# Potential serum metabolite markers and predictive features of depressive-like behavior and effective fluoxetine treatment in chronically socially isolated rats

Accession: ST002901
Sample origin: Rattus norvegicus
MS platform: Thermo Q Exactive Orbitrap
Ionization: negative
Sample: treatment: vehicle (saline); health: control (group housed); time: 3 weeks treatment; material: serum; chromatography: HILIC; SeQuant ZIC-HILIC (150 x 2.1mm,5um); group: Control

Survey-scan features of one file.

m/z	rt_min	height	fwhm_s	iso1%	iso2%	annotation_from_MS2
217.0215	9.62	1.3e6	16	-	-
269.0877	9.62	1.1e6	13	-	-
116.0730	9.62	9.1e5	13	-	-
131.0361	9.62	7.8e5	16	-	-
161.0465	9.67	3.7e6	16	7	-
215.0250	9.67	2.9e6	19	-	-
259.1296	9.67	2.1e6	13	11	-	C11H19N2O5-
165.0347	9.67	1.4e6	13	-	-
497.0758	9.67	1.2e6	16	24	-
215.0195	9.67	1.2e6	16	-	-
248.0340	9.67	7.5e5	16	-	-
92.9288	9.67	6.3e5	45	-	-
70.9461	9.72	1.2e6	10	-	-
197.8086	9.78	5.9e7	13	2	48
89.0250	9.78	5.1e7	13	-	-
195.8117	9.78	4.8e7	13	-	-
162.8401	9.78	4.4e7	29	3	31
201.8027	9.78	5.5e6	13	-	-
158.8477	9.78	2.9e6	32	-	-
193.8162	9.78	2.6e6	13	-	-
255.8220	9.78	2.1e6	10	-	-
257.8192	9.78	2.1e6	10	-	-
161.8434	9.78	1.3e6	16	-	-
166.8339	9.78	1.1e6	32	-	-
196.8120	9.78	1.1e6	13	-	-
259.8157	9.78	6.2e5	10	-	-
70.9461	9.89	3.2e6	13	-	-
87.9732	9.89	2.6e6	23	-	-
72.9433	9.89	2.2e6	16	-	-
80.9753	9.94	1.8e6	23	-	-
89.9704	9.94	1.6e6	19	-	-
140.9771	9.99	4.9e6	23	-	-
142.9740	9.99	4.7e6	23	-	-
195.9768	9.99	4.6e6	23	-	-
193.9797	9.99	3.7e6	23	-	-
197.9738	9.99	2.0e6	23	-	-
144.9711	9.99	1.5e6	23	-	-
301.9825	9.99	1.2e6	19	-	-
248.9795	9.99	1.2e6	23	-	-
303.9794	9.99	1.1e6	19	-	-
123.9505	9.99	1.0e6	23	-	-
125.9476	9.99	9.7e5	23	-	-
462.9890	9.99	9.0e5	23	35	-
250.9764	9.99	8.0e5	23	-	-
356.9827	9.99	7.8e5	19	-	-
329.4827	9.99	7.1e5	16	-	-
328.4843	9.99	6.9e5	16	-	-
354.9857	9.99	6.4e5	16	-	-
330.4813	9.99	6.4e5	16	-	-
108.9211	9.99	6.1e5	23	-	-
160.8432	10.05	7.8e7	10	-	-
162.8402	10.05	7.6e7	13	2	32
197.8087	10.05	3.5e7	13	-	-
134.8959	10.05	3.3e7	13	-	-
195.8116	10.05	2.7e7	13	2	-
199.8057	10.05	1.6e7	13	-	-
136.8928	10.05	9.9e6	19	-	-
152.0495	10.05	7.7e6	13	-	-
158.8477	10.05	5.0e6	13	-	-
201.8028	10.05	3.7e6	13	-	-
154.0465	10.05	2.7e6	13	-	-
166.8339	10.05	2.4e6	13	-	-
193.8163	10.05	1.6e6	13	-	-
180.0674	10.05	1.5e6	13	14	-
262.0135	10.05	9.8e5	22	21	-
116.9299	10.05	8.3e5	13	-	-
197.0228	10.05	8.1e5	19	9	21
128.0367	10.05	7.5e5	16	-	-
198.8090	10.05	7.0e5	10	-	-
82.9546	10.05	6.1e5	16	-	-
215.0335	10.10	4.6e8	13	7	33
160.8432	10.10	1.5e7	26	12	-
395.0960	10.10	2.6e6	10	-	-
217.0216	10.10	1.2e6	13	-	-
332.1117	10.10	1.1e6	10	-	-
217.0194	10.10	1.1e6	13	-	-
397.0925	10.10	8.8e5	10	-	-
126.9372	10.10	6.3e5	29	-	-
225.0621	10.15	1.6e8	9	8	-
179.0571	10.15	1.2e8	9	7	1
89.0250	10.15	8.6e7	10	3	1
161.0466	10.15	1.5e7	13	6	-
113.0258	10.15	1.4e7	9	6	-
119.0363	10.15	1.4e7	9	-	-
101.0254	10.15	9.7e6	13	3	-
143.0361	10.15	7.4e6	9	-	-
269.0877	10.15	4.8e6	9	-	-
131.0362	10.15	2.8e6	13	-	-
149.0466	10.15	2.7e6	13	-	-
85.0300	10.15	1.3e6	13	-	-
162.0783	10.15	1.1e6	16	-	-
215.0195	10.15	9.5e5	16	-	-
172.0181	10.15	7.6e5	10	-	-
360.1303	10.15	6.1e5	16	-	-
125.0257	10.15	5.9e5	16	-	-
89.0250	10.21	8.0e7	22	3	1
87.0094	10.21	4.0e6	65	2	3
165.0413	10.21	7.3e5	19	-	-
177.0413	10.21	7.1e5	26	8	-
92.0351	10.21	6.2e5	16	-	-
133.0155	10.26	3.7e6	10	-	-
275.0539	10.26	1.8e6	13	-	-
207.0515	10.26	1.6e6	130	-	-
231.9318	10.26	1.3e6	16	-	-
114.0573	10.26	9.5e5	10	-	-
75.0089	10.26	9.3e5	19	-	-
61.9882	10.26	8.8e5	22	-	-
175.0256	10.26	8.6e5	13	-	-
103.0411	10.26	8.0e5	130	-	-
135.0312	10.31	1.3e7	13	4	1
147.0311	10.31	8.4e5	16	-	-	C5H7O5-
89.0250	10.37	6.8e7	30	3	-
130.9588	10.42	6.8e5	10	-	-
118.9320	10.48	1.2e6	27	-	-
172.9865	10.59	1.9e6	20	4	6
91.0043	10.59	1.7e6	49	-	-
128.9553	10.59	6.5e5	14	-	-
128.9649	10.59	6.0e5	17	-	-
128.9609	10.65	1.0e8	17	2	8
296.8823	10.65	1.7e7	17	4	20
380.8439	10.65	1.5e7	17	5	27
464.8050	10.65	1.1e7	17	7	36
548.7662	10.65	8.4e6	13	8	41
212.9215	10.65	7.9e6	17	3	14
632.7282	10.65	5.2e6	13	10	52
716.6898	10.65	3.5e6	13	26	66
800.6512	10.65	2.3e6	13	34	76
552.7625	10.65	7.0e5	13	-	-
243.9681	10.87	8.2e5	19	-	-
89.0250	10.97	5.4e7	45	3	-
206.1040	10.97	6.0e6	13	8	-
135.0312	10.97	5.7e6	16	4	1
165.0413	10.97	2.0e6	16	5	1
146.0834	10.97	1.3e6	13	-	-
187.1096	10.97	8.9e5	13	-	-
75.0089	10.97	7.5e5	104	-	-
269.0877	11.03	7.2e5	23	9	-
112.9821	11.13	1.0e6	10	-	-
124.0086	11.19	2.9e7	13	2	4
191.9957	11.19	6.5e6	13	-	-
395.9569	11.19	4.5e6	13	-	-
327.9696	11.19	4.3e6	13	-	-
463.9442	11.19	3.6e6	13	-	-
531.9317	11.19	3.2e6	10	-	-
259.9821	11.19	2.3e6	13	-	-
72.9896	11.19	7.1e5	10	-	-
130.0522	11.19	6.0e5	13	-	-
112.9870	11.24	2.3e8	49	2	1
248.9606	11.24	5.9e7	42	5	2
180.9739	11.24	4.2e7	42	4	1
520.9101	11.24	3.3e7	39	9	4
588.8978	11.24	2.9e7	42	11	4
725.8758	11.24	2.0e6	36	-	-
466.9380	11.24	9.1e5	42	-	-
102.9579	11.24	8.9e5	52	-	-
398.9508	11.24	7.9e5	42	-	-
658.8897	11.24	7.6e5	39	-	-
827.3557	11.24	6.5e5	36	-	-
292.9866	11.24	6.4e5	52	-	-
316.9479	11.30	6.2e7	42	6	2
384.9356	11.30	4.7e7	42	7	2
452.9230	11.30	4.2e7	42	8	-
186.0391	11.30	1.3e7	10	-	-
118.0523	11.30	8.4e6	10	3	-
322.0131	11.30	4.1e6	10	-	-
157.0128	11.30	3.7e6	52	5	-
390.0006	11.30	3.5e6	10	-	-
457.9880	11.30	3.3e6	10	-	-
254.0259	11.30	3.0e6	10	-	-
525.9751	11.30	3.0e6	10	-	-
593.9629	11.30	2.8e6	10	-	-
661.9507	11.30	2.5e6	10	-	-
729.9384	11.30	2.0e6	10	-	-
727.4056	11.30	1.3e6	10	-	-
797.9258	11.30	1.2e6	10	-	-
602.9131	11.30	1.0e6	39	-	-
534.9254	11.30	8.8e5	45	11	-
631.9400	11.30	8.8e5	10	-	-
712.4004	11.30	8.8e5	10	-	-
659.4181	11.30	8.0e5	10	-	-
156.0290	11.30	8.0e5	13	-	-
795.3938	11.30	7.7e5	10	-	-
780.3878	11.30	7.6e5	16	-	-
563.9524	11.30	7.5e5	16	-	-
330.9635	11.30	7.3e5	42	-	-
112.9818	11.30	6.6e5	39	-	-
112.9923	11.30	6.2e5	45	-	-
761.3997	11.35	1.2e6	10	-	-
360.9741	11.35	6.2e5	45	-	-
198.0503	11.40	7.8e6	10	-	-
88.0409	11.40	3.5e6	10	-	-
130.0633	11.40	3.4e6	10	-	-
469.9991	11.40	3.3e6	10	-	-
266.0369	11.40	2.7e6	10	-	-
605.9741	11.40	2.3e6	10	-	-
673.9622	11.40	2.2e6	10	-	-
173.0939	11.40	1.6e6	13	-	-	C7H13N2O3-
699.4177	11.40	1.2e6	10	79	-
767.4046	11.40	1.2e6	10	80	-
665.4235	11.40	8.8e5	10	-	-
